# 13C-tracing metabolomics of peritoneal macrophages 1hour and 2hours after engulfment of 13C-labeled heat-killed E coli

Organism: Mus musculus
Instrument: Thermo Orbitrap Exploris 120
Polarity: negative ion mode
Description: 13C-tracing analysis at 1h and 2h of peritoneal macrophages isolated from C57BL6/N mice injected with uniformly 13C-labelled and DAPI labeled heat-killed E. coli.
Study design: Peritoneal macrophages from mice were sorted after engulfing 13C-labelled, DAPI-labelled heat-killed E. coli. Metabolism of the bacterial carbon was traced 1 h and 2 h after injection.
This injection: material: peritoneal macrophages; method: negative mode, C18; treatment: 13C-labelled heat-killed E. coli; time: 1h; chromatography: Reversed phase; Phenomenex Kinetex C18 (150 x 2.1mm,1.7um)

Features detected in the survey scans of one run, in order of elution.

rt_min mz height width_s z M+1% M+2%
1.82 596.220 9.2e4 2 - - -
1.82 112.015 8.0e4 70 - - -
1.83 276.054 7.9e5 5 1 11 31
1.83 267.073 4.4e5 6 - - -
1.83 287.087 2.5e5 6 - - -
1.83 305.161 1.7e5 3 - - -
1.83 773.309 1.7e5 1 - - -
1.83 321.081 1.7e5 4 - - -
1.83 569.201 1.4e5 1 - - -
1.83 633.149 1.2e5 1 - - -
1.83 306.991 1.1e5 9 - - -
1.83 365.940 8.9e4 5 - - -
1.83 351.052 7.8e4 6 - - -
1.83 121.030 2.7e5 8 - - -
1.83 318.980 1.8e5 2 - - -
1.83 307.065 1.7e5 5 - - -
1.83 102.957 1.6e5 7 - - -
1.83 249.153 1.6e5 2 - - -
1.83 362.970 1.5e5 2 - - -
1.83 230.122 1.4e5 3 - - -
1.83 337.178 9.5e4 2 - - -
1.83 593.130 8.7e4 1 - - -
1.83 325.148 7.7e4 2 - - -
1.83 215.092 4.4e5 2 - - -
1.83 163.840 1.3e5 7 - - -
1.83 273.171 1.1e5 6 - - -
1.84 114.934 5.0e5 18 - - -
1.84 89.024 2.5e5 17 - - -
1.84 281.088 1.3e5 5 - - -
1.84 113.061 1.3e5 6 - - -
1.84 330.676 1.1e5 1 - - -
1.84 303.181 8.6e4 5 - - -
1.84 301.158 8.0e4 2 - - -
1.84 447.135 2.2e5 2 - - -
1.84 135.045 1.8e5 4 - - -
1.84 151.040 1.1e5 5 - - -
1.84 271.119 1.0e5 7 - - -
1.84 573.292 9.8e4 2 - - -
1.85 315.181 8.0e5 2 1 17 -
1.85 300.098 7.1e5 6 - - -
1.85 155.071 1.5e5 8 - - -
1.85 129.056 1.4e5 17 - - -
1.85 349.073 1.4e5 9 - - -
1.85 406.130 1.3e5 6 - - -
1.85 333.156 1.1e5 7 - - -
1.85 435.203 1.1e5 1 - - -
1.85 421.187 8.3e4 2 - - -
1.85 103.040 6.1e5 8 - - -
1.85 412.966 3.8e5 2 - - -
1.85 310.164 3.0e5 2 - - -
1.85 482.262 2.8e5 2 - - -
1.85 368.977 2.6e5 1 - - -
1.85 278.153 2.3e5 1 - - -
1.85 342.101 2.1e5 1 - - -
1.85 300.135 1.7e5 1 - - -
1.85 337.018 1.3e5 7 - - -
1.85 324.179 1.2e5 1 - - -
1.85 363.202 1.2e5 3 - - -
1.85 315.145 1.2e5 5 - - -
1.85 264.158 1.1e5 2 - - -
1.85 68.996 1.0e5 3 - - -
1.85 253.108 9.7e4 3 - - -
1.85 169.834 9.0e4 7 - - -
1.85 167.836 8.0e4 2 - - -
1.85 302.132 7.9e4 1 - - -
1.86 165.041 3.4e5 2 - - -
1.86 118.927 2.5e5 8 - - -
1.86 201.113 1.9e5 2 - - -
1.86 267.160 1.4e5 3 - - -
1.86 225.150 1.2e5 3 - - -
1.86 363.943 1.1e5 4 - - -
1.86 403.234 7.8e4 2 - - -
1.86 115.040 1.7e5 25 - - -
1.86 361.150 1.4e5 2 - - -
1.86 327.164 1.4e5 3 - - -
1.86 119.947 9.9e4 8 - - -
1.86 213.056 8.1e4 2 - - -
1.87 201.150 6.0e5 2 1 15 -
1.87 297.065 1.7e5 7 - - -
1.87 335.111 1.4e5 2 - - -
1.87 208.105 1.4e5 12 - - -
1.87 94.925 1.1e5 7 - - -
1.87 487.255 1.0e5 2 - - -
1.87 339.164 8.7e4 2 - - -
1.87 193.087 8.4e4 2 - - -
1.87 104.954 7.9e4 9 - - -
1.87 345.050 6.4e5 8 - - -
1.87 253.093 4.9e5 8 - - -
1.87 182.989 2.6e5 4 - - -
1.87 301.129 1.5e5 5 - - -
1.87 99.045 1.3e5 8 - - -
1.87 271.155 1.1e5 5 - - -
1.87 165.837 9.4e4 5 - - -
1.87 361.187 9.0e4 6 - - -
1.88 244.138 7.9e5 2 - - -
1.88 144.045 3.4e5 2 - - -
1.88 273.075 2.1e5 7 - - -
1.88 347.171 1.5e5 2 - - -
1.88 320.190 1.2e5 1 - - -
1.88 263.129 1.2e5 2 - - -
1.88 223.028 1.1e5 3 - - -
1.88 284.108 9.3e4 9 - - -
1.88 449.130 8.8e4 4 - - -
1.88 92.928 1.8e5 9 - - -
1.88 587.308 1.2e5 2 - - -
1.88 146.966 1.2e5 4 - - -
1.88 201.906 1.2e5 5 - - -
1.88 375.274 1.0e5 8 - - -
1.88 389.290 9.6e4 5 - - -
1.88 283.155 8.7e4 6 - - -
1.88 101.061 8.3e4 6 - - -
1.88 200.137 7.7e4 1 - - -
1.88 253.145 8.0e5 2 1 16 -
1.88 359.066 5.9e5 7 - - -
1.88 335.021 3.7e5 6 - - -
1.88 313.115 3.5e5 9 - - -
1.88 209.155 2.6e5 2 - - -
1.88 284.103 1.4e5 5 - - -
1.88 239.129 1.3e5 2 - - -
1.88 265.142 1.3e5 1 - - -
1.88 392.977 1.1e5 1 - - -
1.88 462.963 9.4e4 2 - - -
1.88 197.118 8.6e4 6 - - -
1.88 341.179 7.9e4 4 - - -
1.89 295.086 3.3e5 9 - - -
1.89 256.846 1.7e5 5 - - -
1.89 174.887 1.6e5 6 - - -
1.89 295.137 1.4e5 2 - - -
1.89 289.070 1.0e5 8 - - -
1.89 346.049 9.3e4 8 - - -
1.89 361.062 8.4e4 7 - - -
1.89 371.207 7.7e4 4 - - -
1.89 705.298 8.0e5 2 1 34 13
1.89 534.985 2.9e5 2 - - -
1.89 283.137 2.5e5 2 - - -
1.89 239.067 2.1e5 2 - - -
1.89 238.098 1.7e5 9 - - -
1.89 287.223 1.4e5 5 - - -
1.89 476.979 8.6e4 2 - - -
1.89 442.993 8.6e4 1 - - -
1.89 285.100 8.0e4 6 - - -
1.90 506.989 1.6e5 2 - - -
1.90 351.217 1.4e5 4 - - -
1.90 94.981 1.1e5 11 - - -
1.90 223.118 4.6e5 9 1 12 -
1.90 138.020 3.4e5 3 - - -
1.90 366.222 2.9e5 3 - - -
1.90 256.192 1.6e5 2 - - -
1.90 329.197 1.5e5 3 - - -
1.90 305.033 1.1e5 8 - - -
1.90 360.065 8.3e4 7 - - -
1.90 285.171 7.6e4 5 - - -
1.91 129.092 4.5e5 5 - - -
1.91 282.208 4.3e5 2 1 16 -
1.91 595.289 2.9e5 2 - - -
1.91 601.323 2.6e5 2 1 44 -
1.91 520.268 1.1e5 2 - - -
1.91 249.150 9.1e4 1 - - -
1.91 169.087 2.2e5 5 - - -
1.91 307.159 2.0e5 2 - - -
1.91 177.092 1.5e5 2 - - -
1.91 309.171 1.1e5 2 - - -
1.91 68.810 8.3e4 1 - - -
1.91 359.171 8.2e4 7 - - -
1.92 222.121 6.5e5 11 1 16 8
1.92 329.233 4.7e5 2 - - -
1.92 583.381 2.4e5 8 - - -
1.92 195.811 2.0e5 4 - - -
1.92 569.366 1.8e5 8 - - -
1.92 255.160 1.7e5 4 - - -
1.92 544.268 1.0e5 2 - - -
1.92 118.933 9.6e4 10 - - -
1.92 366.221 4.1e5 1 - - -
1.92 365.140 4.0e5 1 - - -
1.92 309.153 3.6e5 2 - - -
1.92 355.112 3.5e5 2 - - -
1.92 397.078 3.1e5 1 - - -
1.92 194.987 3.1e5 2 - - -
1.92 208.109 2.3e5 11 - - -
1.92 150.002 1.8e5 2 - - -
1.92 481.257 1.6e5 2 - - -
1.92 331.176 1.4e5 2 - - -
1.92 382.131 1.3e5 1 - - -
1.92 199.805 1.3e5 4 - - -
1.92 437.071 1.2e5 2 - - -
1.92 257.819 1.2e5 3 - - -
1.92 255.822 1.2e5 5 - - -
1.92 357.109 1.0e5 2 - - -
1.92 705.426 1.0e5 2 - - -
1.92 365.073 9.3e4 1 - - -
1.92 323.107 9.0e4 1 - - -
1.92 74.289 7.8e4 1 - - -
1.92 238.913 7.8e4 5 - - -
1.92 791.334 5.8e5 2 1 41 14
1.92 277.145 4.2e5 2 - - -
1.92 197.808 2.8e5 4 - - -
1.92 258.153 1.7e5 4 - - -
1.92 228.991 1.0e5 14 - - -
1.93 257.133 1.6e5 10 - - -
1.93 153.869 1.6e5 8 - - -
